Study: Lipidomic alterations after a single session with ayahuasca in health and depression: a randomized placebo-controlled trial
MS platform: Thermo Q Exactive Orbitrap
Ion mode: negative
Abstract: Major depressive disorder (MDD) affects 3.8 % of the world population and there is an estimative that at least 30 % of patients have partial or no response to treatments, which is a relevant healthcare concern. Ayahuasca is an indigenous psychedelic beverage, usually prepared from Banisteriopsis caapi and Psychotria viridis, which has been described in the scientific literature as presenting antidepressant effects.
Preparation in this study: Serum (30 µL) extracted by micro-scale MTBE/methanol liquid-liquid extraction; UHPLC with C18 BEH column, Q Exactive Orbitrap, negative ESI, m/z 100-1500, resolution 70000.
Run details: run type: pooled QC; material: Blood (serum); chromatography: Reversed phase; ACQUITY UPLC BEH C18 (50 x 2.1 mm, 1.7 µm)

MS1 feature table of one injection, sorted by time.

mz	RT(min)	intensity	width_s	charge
254.9488	10.49	1.7e6	48	-
541.3474	10.49	6.1e5	20	-
490.8731	10.49	5.0e5	19	-
603.2517	10.49	4.6e5	19	1
514.3046	10.50	3.5e6	26	-
633.3271	10.50	8.1e5	15	1
615.2709	10.50	7.3e5	37	-
352.9486	10.50	5.4e5	47	-
523.3314	10.51	8.2e6	30	1
515.2993	10.51	4.3e6	21	1
452.2949	10.51	2.1e6	39	-
521.2374	10.51	5.6e5	29	1
255.9490	10.51	4.8e5	32	-
217.0138	10.51	4.6e5	11	-
537.3471	10.52	1.1e8	30	1
441.2632	10.52	1.5e7	50	1
540.3217	10.52	1.5e7	36	1
477.3258	10.52	3.4e6	31	1
657.3715	10.52	1.9e6	19	1
232.9790	10.52	9.0e5	38	-
597.3499	10.52	8.3e5	19	1
660.3464	10.52	8.2e5	10	1
381.3739	10.52	6.9e5	17	-
561.2876	10.52	5.7e5	33	-
394.9797	10.52	4.8e5	31	-
155.9470	10.52	4.6e5	37	-
513.3025	10.54	1.0e7	23	-
127.0013	10.54	2.7e6	53	-
314.9280	10.54	2.1e6	49	1
284.9907	10.54	1.3e6	47	-
396.9309	10.54	1.2e6	44	-
483.2636	10.54	5.0e5	23	-
535.3863	10.54	4.8e5	14	-
451.2920	10.55	6.9e6	45	-
254.9611	10.55	1.5e6	49	-
414.8869	10.55	9.3e5	39	-
673.3488	10.55	7.7e5	26	-
234.9216	10.55	7.6e5	35	-
238.9895	10.55	5.3e5	35	-
310.9022	10.56	2.0e6	39	-
543.2849	10.56	1.3e6	42	-
202.9875	10.57	4.5e6	62	1
210.9318	10.57	7.8e5	45	-
406.2891	10.57	7.8e5	51	-
412.8955	10.57	7.8e5	44	-
547.3131	10.57	6.6e5	36	-
216.9920	10.57	5.4e5	92	-
543.2301	10.57	5.0e5	38	-
516.9354	10.57	4.8e5	41	-
141.0225	10.57	4.6e5	14	-
400.9987	10.58	8.8e5	47	-
300.0096	10.59	1.2e6	127	-
375.9959	10.59	5.7e5	32	-
443.2597	10.61	5.6e6	52	-
219.0070	10.61	1.0e6	168	-
141.0225	10.61	5.0e5	13	-
448.9970	10.61	4.8e5	34	-
366.9935	10.62	7.9e5	50	-
544.2869	10.62	5.6e5	26	-
476.9843	10.63	5.0e5	51	-
237.9928	10.63	4.9e5	36	-
389.3095	10.64	5.1e6	130	-
690.3655	10.64	8.6e5	19	-
742.3374	10.64	7.7e5	15	1
474.8538	10.64	5.2e5	37	-
444.2626	10.65	1.6e6	48	-
747.3310	10.65	1.5e6	24	-
318.9955	10.65	6.5e5	44	-
581.4348	10.65	4.9e5	6	-
451.4523	10.65	4.7e5	16	1
605.4800	10.67	2.6e6	5	1
520.2421	10.67	5.1e5	30	-
687.3641	10.68	1.0e7	23	1
663.3198	10.68	3.9e6	21	1
690.3382	10.68	3.4e6	23	1
741.3358	10.68	1.7e6	14	-
643.5552	10.68	4.5e5	31	1
674.3497	10.68	4.4e5	26	-
750.3041	10.68	4.3e5	19	-
217.0392	10.69	1.0e6	90	-
381.0093	10.70	5.4e6	119	1
627.3424	10.70	3.3e6	22	1
456.9956	10.70	1.9e6	106	-
274.9719	10.70	1.3e6	51	-
566.3806	10.70	1.0e6	23	1
336.9098	10.70	7.1e5	43	-
611.3652	10.70	7.0e5	21	-
418.9134	10.70	6.6e5	36	-
465.4675	10.70	6.2e5	13	1
390.9140	10.70	6.1e5	36	-
549.5255	10.70	4.4e5	16	-
818.5924	10.71	1.4e6	30	-
633.6193	10.71	1.1e6	11	1
748.3323	10.71	1.0e6	17	1
723.2862	10.71	8.3e5	12	1
837.3269	10.71	6.5e5	16	1
216.9941	10.71	5.9e5	21	-
762.5084	10.71	5.6e5	6	-
873.3030	10.71	5.5e5	16	-
693.3394	10.71	4.7e5	16	-
